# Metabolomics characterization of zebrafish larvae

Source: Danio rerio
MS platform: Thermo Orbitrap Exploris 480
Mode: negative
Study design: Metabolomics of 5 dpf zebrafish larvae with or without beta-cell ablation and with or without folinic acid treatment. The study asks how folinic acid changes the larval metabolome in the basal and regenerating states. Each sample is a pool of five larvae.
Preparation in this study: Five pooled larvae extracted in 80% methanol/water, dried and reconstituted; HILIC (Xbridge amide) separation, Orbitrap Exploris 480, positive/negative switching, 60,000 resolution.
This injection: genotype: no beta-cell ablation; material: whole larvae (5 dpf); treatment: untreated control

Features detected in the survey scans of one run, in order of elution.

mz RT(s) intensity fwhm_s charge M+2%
190.044 338 7.5e4 17 - -
327.114 338 6.5e4 16 - -
88.004 339 4.0e5 24 - -
187.042 339 1.7e5 30 - -
236.063 341 5.2e5 24 - -
236.104 341 1.5e5 5 - -
304.067 341 2.4e5 23 - -
300.193 341 2.0e5 17 - -
797.544 341 1.1e5 25 - -
89.021 341 8.3e4 5 - -
172.044 342 9.8e4 22 - -
421.110 342 7.6e4 11 - -
410.134 342 6.9e4 16 - -
190.052 342 6.4e4 30 - -
163.045 343 4.5e5 28 - -
172.958 343 1.8e5 5 - -
110.000 343 6.6e4 60 - -
164.058 343 4.5e5 28 1 -
307.067 343 1.3e5 42 - -
89.021 344 6.6e4 9 - -
103.015 345 1.1e5 16 - -
252.074 345 1.1e5 22 - -
253.050 345 7.2e4 18 - -
173.047 346 6.2e5 28 - -
388.112 346 3.3e5 11 1 -
159.034 347 1.2e5 16 - -
152.029 349 4.1e5 16 - -
823.556 349 2.2e5 43 - -
397.116 349 9.7e4 14 - -
798.548 349 6.6e4 38 - -
94.005 350 9.6e4 29 - -
152.023 351 1.2e5 17 - -
209.080 352 6.1e5 11 - -
159.027 352 3.1e5 16 - -
256.095 352 1.8e5 27 - -
293.151 352 1.4e5 19 1 -
163.039 352 1.3e5 26 - -
114.031 352 8.4e4 3 - -
186.052 352 7.1e5 16 - -
208.077 352 9.2e4 8 - -
108.020 352 8.7e4 16 - -
125.097 352 8.5e4 10 - -
184.013 352 6.5e4 14 - -
172.958 353 4.2e5 3 - -
232.925 353 2.4e5 4 - -
102.010 353 2.1e5 59 - -
297.244 353 8.1e4 26 - -
165.005 353 7.0e4 15 - -
194.906 353 6.9e4 5 - -
198.019 354 8.5e4 28 - -
216.993 354 6.6e4 21 - -
265.075 356 2.5e5 46 1 -
782.582 356 1.1e5 12 1 -
303.130 356 1.1e5 10 - -
91.031 356 6.6e4 8 - -
214.996 357 1.3e5 30 - -
746.513 357 8.7e4 43 - -
287.036 357 7.6e4 34 - -
140.010 358 9.1e4 17 - -
158.034 358 8.4e4 16 - -
265.100 358 7.8e4 20 - -
79.030 359 5.7e5 10 - -
236.043 359 2.4e5 10 - -
160.038 359 8.3e4 17 - -
114.031 360 1.7e5 7 - -
97.004 360 1.3e5 17 - -
248.060 360 9.8e4 42 - -
788.522 360 8.1e4 37 - -
799.559 360 7.2e4 31 - -
870.577 360 6.4e4 30 1 -
873.576 360 1.2e5 53 - -
114.031 362 1.7e5 8 - -
225.024 362 9.3e4 15 - -
79.030 363 4.7e5 4 - -
865.579 363 1.4e5 45 - -
251.059 364 4.3e5 25 - -
763.511 364 2.5e5 37 - -
223.798 364 7.6e4 17 - -
193.013 364 7.1e4 15 - -
103.015 364 1.1e5 3 - -
79.030 365 5.8e5 3 - -
104.025 365 3.2e5 7 1 -
852.566 365 1.3e5 35 - -
182.997 366 1.5e5 5 - -
243.081 367 8.1e4 14 - -
850.560 367 6.9e5 31 1 -
274.112 367 4.8e5 8 1 -
253.012 367 2.8e5 19 - -
222.100 367 2.2e5 14 - -
271.023 367 1.6e5 12 - -
199.024 367 1.1e5 16 - -
243.124 367 9.8e4 8 - -
840.530 367 6.7e4 22 - -
238.996 368 4.6e5 17 1 36
231.087 368 1.4e5 6 - -
347.135 368 1.3e5 5 - -
104.025 369 2.8e5 14 - -
141.020 369 1.3e5 35 - -
330.084 369 9.4e4 5 - -
79.030 369 4.4e5 4 - -
